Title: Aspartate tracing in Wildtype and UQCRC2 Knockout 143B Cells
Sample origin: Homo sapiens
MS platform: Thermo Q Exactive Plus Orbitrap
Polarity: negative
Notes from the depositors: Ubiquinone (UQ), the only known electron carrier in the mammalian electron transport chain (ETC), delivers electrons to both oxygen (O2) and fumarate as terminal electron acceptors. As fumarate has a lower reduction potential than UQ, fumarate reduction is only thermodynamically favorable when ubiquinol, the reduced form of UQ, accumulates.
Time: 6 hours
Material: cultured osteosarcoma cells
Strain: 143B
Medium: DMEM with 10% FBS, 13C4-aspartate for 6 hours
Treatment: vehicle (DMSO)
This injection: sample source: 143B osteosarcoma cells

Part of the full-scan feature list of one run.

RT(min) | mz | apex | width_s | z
6.06 | 169.061 | 2.5e4 | 6 | -
6.06 | 143.914 | 2.3e4 | 7 | -
6.06 | 225.064 | 1.9e5 | 15 | 1
6.06 | 414.170 | 1.6e5 | 14 | -
6.06 | 392.126 | 5.9e4 | 13 | 1
6.06 | 429.154 | 4.0e4 | 10 | 1
6.06 | 319.076 | 3.6e4 | 9 | -
6.08 | 92.024 | 4.8e4 | 17 | -
6.08 | 157.131 | 3.3e4 | 33 | -
6.08 | 243.062 | 3.2e4 | 13 | -
6.08 | 150.066 | 3.0e4 | 16 | -
6.08 | 166.061 | 2.5e4 | 6 | -
6.09 | 297.070 | 2.7e4 | 13 | -
6.11 | 265.057 | 3.8e4 | 12 | 1
6.11 | 359.131 | 3.4e4 | 13 | -
6.11 | 148.050 | 3.0e4 | 12 | -
6.11 | 111.080 | 3.0e4 | 30 | -
6.11 | 127.050 | 2.8e4 | 23 | -
6.11 | 147.066 | 2.5e4 | 7 | -
6.11 | 244.093 | 3.3e4 | 15 | -
6.11 | 414.108 | 2.4e4 | 15 | 1
6.13 | 177.091 | 4.0e4 | 26 | -
6.13 | 149.008 | 2.6e4 | 12 | -
6.13 | 72.008 | 2.5e4 | 13 | -
6.13 | 195.102 | 2.4e4 | 19 | -
6.13 | 215.092 | 2.3e4 | 6 | -
6.13 | 277.012 | 2.3e4 | 12 | -
6.16 | 157.129 | 8.2e4 | 125 | -
6.16 | 173.056 | 4.9e4 | 25 | -
6.16 | 186.157 | 3.3e4 | 48 | -
6.16 | 245.971 | 3.2e4 | 12 | -
6.16 | 199.072 | 3.2e4 | 12 | -
6.16 | 179.070 | 3.0e4 | 17 | -
6.16 | 77.968 | 2.8e4 | 6 | -
6.16 | 128.070 | 2.8e4 | 22 | -
6.16 | 105.054 | 2.7e4 | 15 | -
6.16 | 154.050 | 2.7e4 | 20 | -
6.16 | 209.117 | 2.3e4 | 10 | -
6.18 | 168.102 | 5.9e4 | 379 | -
6.18 | 126.018 | 5.0e4 | 22 | -
6.18 | 136.039 | 4.9e4 | 154 | -
6.18 | 108.020 | 4.7e4 | 10 | -
6.18 | 214.189 | 3.1e4 | 36 | -
6.18 | 133.086 | 2.6e4 | 42 | -
6.21 | 231.023 | 1.1e5 | 17 | -
6.21 | 144.029 | 3.7e4 | 19 | -
6.21 | 134.046 | 3.1e4 | 84 | -
6.21 | 264.037 | 2.6e4 | 22 | -
6.21 | 357.133 | 6.2e4 | 14 | 1
6.23 | 130.094 | 1.9e5 | 132 | -
6.23 | 256.093 | 1.9e5 | 16 | 1
6.23 | 157.115 | 7.5e4 | 9 | -
6.23 | 84.044 | 7.1e4 | 15 | -
6.23 | 315.081 | 6.5e4 | 11 | 1
6.23 | 203.066 | 5.3e4 | 17 | -
6.23 | 320.011 | 2.9e4 | 13 | -
6.23 | 102.063 | 2.7e4 | 16 | -
6.23 | 161.008 | 2.6e4 | 15 | -
6.23 | 113.096 | 2.2e4 | 10 | -
6.25 | 104.034 | 6.8e4 | 17 | -
6.25 | 136.050 | 4.0e4 | 22 | -
6.25 | 124.050 | 3.5e4 | 10 | -
6.25 | 81.044 | 3.1e4 | 13 | -
6.25 | 208.019 | 2.7e4 | 7 | -
6.25 | 175.061 | 2.5e4 | 26 | -
6.28 | 168.027 | 7.8e4 | 16 | -
6.28 | 93.044 | 6.7e4 | 19 | -
6.28 | 108.020 | 5.1e4 | 6 | -
6.28 | 70.028 | 3.9e4 | 16 | -
6.28 | 335.089 | 3.7e4 | 14 | -
6.28 | 90.026 | 3.1e4 | 19 | -
6.28 | 170.089 | 2.6e4 | 16 | -
6.28 | 107.043 | 2.6e4 | 22 | -
6.28 | 224.044 | 2.6e4 | 20 | -
6.30 | 126.904 | 1.1e5 | 20 | -
6.30 | 157.115 | 8.8e4 | 20 | -
6.30 | 204.912 | 3.0e4 | 7 | -
6.30 | 153.991 | 2.8e4 | 16 | -
6.30 | 139.112 | 2.7e4 | 9 | -
6.30 | 143.914 | 2.7e4 | 25 | -
6.30 | 168.910 | 2.4e4 | 20 | -
6.33 | 137.034 | 1.2e5 | 19 | -
6.33 | 189.039 | 5.6e4 | 17 | -
6.33 | 184.097 | 3.3e4 | 13 | -
6.33 | 78.965 | 3.0e4 | 16 | -
6.33 | 103.997 | 2.5e4 | 7 | -
6.33 | 163.075 | 2.4e4 | 19 | -
6.35 | 144.110 | 1.4e5 | 41 | -
6.35 | 355.098 | 5.7e4 | 45 | -
6.35 | 125.899 | 3.4e4 | 9 | -
6.35 | 99.080 | 3.3e4 | 48 | -
6.35 | 152.071 | 3.1e4 | 64 | -
6.35 | 79.956 | 3.1e4 | 7 | -
6.36 | 274.104 | 2.8e4 | 16 | -
6.38 | 116.078 | 1.5e5 | 70 | -
6.38 | 162.959 | 3.0e4 | 19 | -
6.38 | 293.114 | 2.6e4 | 17 | -
6.38 | 187.107 | 2.3e4 | 7 | -
6.40 | 123.080 | 4.4e4 | 148 | -
6.40 | 150.001 | 4.2e4 | 83 | -
6.40 | 268.071 | 4.1e4 | 26 | 1
6.40 | 242.872 | 3.9e4 | 48 | -
6.40 | 134.959 | 3.5e4 | 45 | -
6.40 | 94.992 | 2.9e4 | 31 | -
6.40 | 188.938 | 2.6e4 | 6 | -
6.40 | 138.055 | 2.4e4 | 15 | -
6.42 | 167.034 | 9.5e4 | 16 | -
6.42 | 105.935 | 7.0e4 | 149 | -
6.42 | 146.081 | 5.4e4 | 15 | -
6.42 | 124.990 | 4.9e4 | 16 | -
6.42 | 180.957 | 4.5e4 | 29 | -
6.42 | 122.966 | 3.9e4 | 45 | -
6.42 | 197.081 | 2.5e4 | 20 | -
6.42 | 215.067 | 2.3e4 | 13 | -
6.45 | 117.927 | 6.3e4 | 109 | -
6.45 | 112.039 | 4.8e4 | 389 | -
6.45 | 312.011 | 3.3e4 | 41 | -
6.45 | 105.018 | 3.2e4 | 26 | -
6.45 | 141.018 | 2.9e4 | 31 | -
6.45 | 167.053 | 2.4e4 | 19 | -
6.45 | 139.039 | 2.4e4 | 29 | -
6.45 | 185.092 | 2.3e4 | 12 | -
6.47 | 180.032 | 8.3e4 | 15 | -
6.47 | 259.129 | 4.7e4 | 26 | -
6.47 | 93.030 | 3.3e4 | 23 | -
6.47 | 149.060 | 2.6e4 | 42 | -
6.50 | 83.024 | 1.7e5 | 7 | -
6.50 | 123.901 | 1.5e5 | 46 | -
6.50 | 206.046 | 1.3e5 | 49 | -
6.50 | 139.006 | 8.3e4 | 36 | -
6.50 | 377.142 | 7.6e4 | 48 | -
6.50 | 121.051 | 7.4e4 | 9 | -
6.50 | 243.062 | 7.2e4 | 15 | -
6.50 | 118.040 | 5.7e4 | 10 | -
6.50 | 81.044 | 4.3e4 | 9 | -
6.50 | 156.064 | 3.7e4 | 9 | -
6.50 | 82.040 | 3.6e4 | 15 | -
6.50 | 186.157 | 3.3e4 | 19 | -
6.50 | 125.034 | 3.1e4 | 7 | -
6.50 | 115.002 | 3.1e4 | 60 | -
6.50 | 132.867 | 2.7e4 | 58 | -
6.50 | 97.064 | 2.6e4 | 23 | -
6.50 | 170.101 | 2.6e4 | 16 | -
6.50 | 173.045 | 2.4e4 | 17 | -
6.50 | 208.097 | 2.4e4 | 9 | -
6.50 | 191.107 | 2.3e4 | 9 | -
6.52 | 113.034 | 9.9e4 | 19 | -
6.52 | 157.024 | 8.5e4 | 13 | -
6.52 | 155.946 | 3.9e4 | 86 | -
6.52 | 108.020 | 3.9e4 | 9 | -
6.52 | 111.080 | 3.6e4 | 35 | -
6.52 | 149.008 | 2.7e4 | 12 | -
6.52 | 172.097 | 2.5e4 | 19 | -
6.55 | 157.116 | 7.7e4 | 9 | -
6.55 | 234.872 | 5.2e4 | 42 | -
6.55 | 192.033 | 4.1e4 | 19 | -
6.55 | 134.893 | 2.9e4 | 20 | -
6.55 | 187.107 | 2.6e4 | 7 | -
6.55 | 157.186 | 2.2e4 | 22 | -
6.57 | 240.870 | 7.7e4 | 105 | -
6.57 | 233.077 | 5.1e4 | 15 | -
6.57 | 118.050 | 4.4e4 | 52 | -
6.57 | 99.924 | 3.8e4 | 70 | -
6.57 | 128.070 | 3.0e4 | 16 | -
6.57 | 272.018 | 3.0e4 | 44 | -
6.57 | 143.045 | 2.9e4 | 13 | -
6.57 | 190.001 | 2.5e4 | 9 | -
6.57 | 142.094 | 2.2e4 | 16 | -
6.59 | 73.028 | 1.5e5 | 216 | -
6.59 | 289.070 | 7.0e4 | 13 | -
6.59 | 215.055 | 3.4e4 | 25 | -
6.59 | 214.189 | 3.2e4 | 28 | -
6.59 | 108.019 | 3.2e4 | 12 | -
6.59 | 156.943 | 2.9e4 | 36 | -
6.59 | 184.097 | 2.5e4 | 7 | -
6.59 | 105.018 | 2.5e4 | 7 | -
6.59 | 283.078 | 2.5e4 | 17 | -
6.59 | 166.061 | 2.4e4 | 7 | -
6.60 | 367.139 | 4.8e4 | 17 | 1
6.62 | 255.132 | 1.8e5 | 16 | 1
6.62 | 157.116 | 6.8e4 | 12 | -
6.62 | 153.055 | 3.0e4 | 108 | -
6.62 | 296.073 | 2.5e4 | 9 | -
6.62 | 363.106 | 2.5e4 | 19 | -
6.64 | 327.159 | 1.2e5 | 19 | 1
6.64 | 82.953 | 6.4e4 | 112 | -
6.67 | 95.979 | 9.5e4 | 119 | -
6.67 | 118.040 | 7.3e4 | 12 | -
6.67 | 91.029 | 7.2e4 | 16 | -
6.67 | 121.051 | 6.9e4 | 12 | -
6.67 | 148.050 | 6.6e4 | 7 | -
6.67 | 136.050 | 6.2e4 | 7 | -
6.67 | 134.035 | 6.2e4 | 12 | -
6.67 | 133.051 | 6.0e4 | 10 | -
6.67 | 174.061 | 5.8e4 | 17 | -
6.67 | 105.044 | 5.4e4 | 12 | -
6.67 | 79.956 | 3.7e4 | 13 | -
6.67 | 201.048 | 3.6e4 | 20 | -
6.67 | 100.932 | 3.0e4 | 10 | -
6.67 | 99.019 | 2.7e4 | 17 | -
